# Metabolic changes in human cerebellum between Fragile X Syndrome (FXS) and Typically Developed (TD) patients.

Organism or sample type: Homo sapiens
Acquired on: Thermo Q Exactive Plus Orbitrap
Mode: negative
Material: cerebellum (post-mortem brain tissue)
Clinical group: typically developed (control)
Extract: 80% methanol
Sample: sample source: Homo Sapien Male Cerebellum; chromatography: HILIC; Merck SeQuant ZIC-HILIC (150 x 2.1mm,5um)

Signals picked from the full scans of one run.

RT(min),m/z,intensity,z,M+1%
1.24,149.046,9.5e4,-,-
1.24,110.035,8.6e4,-,-
1.24,93.008,7.2e4,-,-
1.24,115.050,4.7e4,-,-
1.24,151.050,3.5e4,-,-
1.24,155.070,3.0e4,-,-
1.26,131.035,2.1e5,-,-
1.26,175.062,1.1e5,-,-
1.26,144.056,8.6e4,-,-
1.26,161.046,6.1e4,-,-
1.26,225.089,6.1e4,-,-
1.31,100.984,1.3e5,-,-
1.33,152.923,2.8e4,-,-
1.38,121.028,2.0e5,-,-
1.38,75.007,1.8e5,-,-
1.38,203.093,5.4e4,-,-
1.41,136.051,2.5e5,-,-
1.41,157.051,2.5e5,-,-
1.41,171.067,2.3e5,-,-
1.41,82.028,2.2e5,-,-
1.41,163.062,2.1e5,-,-
1.41,150.066,2.1e5,-,-
1.41,130.040,2.1e5,-,-
1.41,123.055,2.0e5,-,-
1.41,186.078,2.0e5,-,-
1.41,121.051,1.9e5,-,-
1.41,122.035,1.9e5,-,-
1.41,159.067,1.9e5,-,-
1.41,105.045,1.9e5,-,-
1.41,133.051,1.8e5,-,-
1.41,99.019,1.7e5,-,-
1.41,124.050,1.7e5,-,-
1.41,82.040,1.7e5,-,-
1.41,138.066,1.7e5,-,-
1.41,118.040,1.6e5,-,-
1.41,107.024,1.5e5,-,-
1.41,111.055,1.5e5,-,-
1.41,175.062,1.4e5,-,-
1.41,162.066,1.4e5,-,-
1.41,81.044,1.3e5,-,-
1.41,95.024,1.3e5,-,-
1.41,86.023,1.3e5,-,-
1.41,110.035,1.3e5,-,-
1.41,173.082,1.3e5,-,-
1.41,125.035,1.3e5,-,-
1.41,189.077,1.2e5,-,-
1.41,172.062,1.2e5,-,-
1.41,198.078,1.1e5,-,-
1.41,177.077,1.1e5,-,-
1.41,93.008,1.1e5,-,-
1.41,149.046,1.1e5,-,-
1.41,134.071,1.0e5,-,-
1.41,114.018,1.0e5,-,-
1.41,108.019,1.0e5,-,-
1.41,121.040,9.8e4,-,-
1.41,161.046,9.2e4,-,-
1.41,146.071,9.2e4,-,-
1.41,97.039,9.1e4,-,-
1.41,158.046,8.7e4,-,-
1.41,137.035,8.3e4,-,-
1.41,111.019,8.3e4,-,-
1.41,146.035,8.2e4,-,-
1.41,173.046,8.0e4,-,-
1.41,165.077,7.6e4,-,-
1.41,202.073,7.4e4,-,-
1.41,152.046,7.2e4,-,-
1.41,187.062,7.1e4,-,-
1.41,123.019,7.1e4,-,-
1.41,184.062,6.9e4,-,-
1.41,164.046,6.7e4,-,-
1.41,96.055,6.6e4,-,-
1.41,212.094,6.4e4,-,-
1.41,210.078,6.1e4,-,-
1.41,100.039,6.0e4,-,-
1.41,190.073,6.0e4,-,-
1.41,166.061,5.8e4,-,-
1.41,201.077,5.8e4,-,-
1.41,179.057,5.6e4,-,-
1.41,150.030,4.8e4,-,-
1.41,200.057,4.6e4,-,-
1.41,127.050,4.5e4,-,-
1.41,139.050,4.5e4,-,-
1.41,119.024,4.5e4,-,-
1.41,94.029,4.3e4,-,-
1.41,204.089,4.1e4,-,-
1.41,239.105,4.0e4,-,-
1.41,113.034,4.0e4,-,-
1.41,110.024,3.9e4,-,-
1.41,241.084,3.7e4,-,-
1.41,229.084,3.6e4,-,-
1.41,97.028,3.3e4,-,-
1.41,199.062,3.3e4,-,-
1.41,176.082,3.2e4,-,-
1.41,242.105,3.2e4,-,-
1.43,207.139,2.7e4,-,-
1.46,225.089,6.4e4,-,-
1.50,131.035,2.3e5,-,-
1.50,237.089,4.4e4,-,-
1.50,243.100,4.3e4,-,-
1.50,255.100,2.8e4,-,-
1.58,121.028,2.0e5,-,-
1.58,133.991,1.8e5,-,-
1.60,146.024,2.3e5,-,-
1.65,134.071,5.0e4,-,-
1.65,204.913,3.2e4,-,-
1.65,191.093,3.1e4,-,-
1.65,183.067,2.6e4,-,-
1.67,131.035,1.9e5,-,-
1.67,149.046,6.0e4,-,-
1.67,108.055,4.7e4,-,-
1.67,161.082,4.1e4,-,-
1.67,146.035,4.0e4,-,-
1.67,203.093,3.0e4,-,-
1.70,101.060,1.5e5,-,-
1.75,131.035,1.1e5,-,-
1.75,159.102,2.8e4,-,-
1.83,449.250,2.7e4,-,-
1.85,888.626,1.0e5,1,60
1.85,463.265,8.3e4,2,51
1.85,450.257,4.4e4,2,58
1.85,747.519,3.4e4,-,-
1.87,904.620,1.6e5,1,59
1.87,392.761,9.0e4,-,-
1.87,892.620,7.0e4,1,46
1.87,812.546,6.5e4,1,38
1.87,217.854,6.1e4,-,-
1.87,351.220,5.8e4,-,-
1.87,806.547,5.3e4,1,51
1.87,814.562,5.0e4,-,-
1.87,547.284,4.1e4,-,-
1.87,474.257,4.1e4,1,33
1.87,918.635,4.1e4,-,-
1.87,585.208,3.6e4,1,48
1.87,902.642,3.3e4,-,-
1.87,425.258,3.1e4,-,-
1.87,303.200,2.7e4,-,-
1.87,307.195,1.4e5,1,17
1.87,416.761,1.1e5,2,59
1.87,337.206,9.3e4,1,18
1.87,473.283,8.4e4,1,28
1.87,353.201,6.8e4,1,22
1.87,321.211,3.1e4,-,-
1.87,439.126,2.8e4,-,-
1.87,395.247,2.7e4,-,-
1.89,279.164,1.9e5,1,13
1.89,760.515,1.8e5,1,37
1.89,857.520,1.4e5,1,46
1.89,370.279,1.2e5,1,27
1.89,883.536,1.1e5,1,49
1.89,810.528,9.9e4,1,39
1.89,906.636,9.7e4,1,58
1.89,323.190,9.7e4,1,21
1.89,809.520,7.7e4,-,-
1.89,367.216,7.1e4,1,28
1.89,323.169,6.7e4,-,-
1.89,863.567,5.8e4,-,-
1.89,425.110,5.5e4,1,27
1.89,381.232,4.6e4,1,22
1.89,909.551,4.2e4,-,-
1.89,233.917,4.1e4,-,-
1.89,861.552,4.1e4,-,-
1.89,397.226,3.8e4,-,-
1.89,337.185,3.5e4,-,-
1.89,878.605,3.3e4,-,-
1.89,354.265,3.3e4,-,-
1.89,421.227,3.2e4,-,-
1.89,808.514,3.2e4,-,-
1.89,110.975,2.9e4,-,-
1.89,87.618,2.7e4,-,-
1.89,358.243,2.7e4,-,-
1.89,932.653,2.6e4,-,-
1.90,393.769,2.1e5,2,43
1.90,309.174,9.8e4,1,18
1.90,379.753,4.7e4,2,60
1.90,325.204,2.8e4,-,-
1.92,555.273,9.2e4,1,36
1.92,327.191,7.8e4,-,-
1.92,411.094,7.4e4,1,24
1.92,393.263,5.4e4,-,-
1.92,305.249,4.4e4,-,-
1.92,275.169,4.1e4,-,-
1.92,411.242,4.0e4,-,-
1.92,149.060,3.9e4,-,-
1.92,816.576,2.6e4,-,-
1.92,342.247,7.1e4,-,-
1.92,655.199,3.9e4,1,39
1.92,331.265,2.9e4,-,-
1.94,327.233,2.2e5,1,25
1.94,279.233,1.7e5,1,24
1.94,301.218,4.4e4,-,-
1.94,151.050,4.2e4,-,-
1.94,135.055,4.0e4,-,-
1.94,156.056,3.4e4,-,-
1.94,270.252,3.3e4,-,-
1.94,166.040,2.7e4,-,-
1.95,509.289,1.9e5,1,29
1.95,343.228,7.0e4,1,37
1.95,242.220,4.5e4,-,-
1.95,295.137,4.2e4,-,-
1.95,251.096,2.9e4,-,-
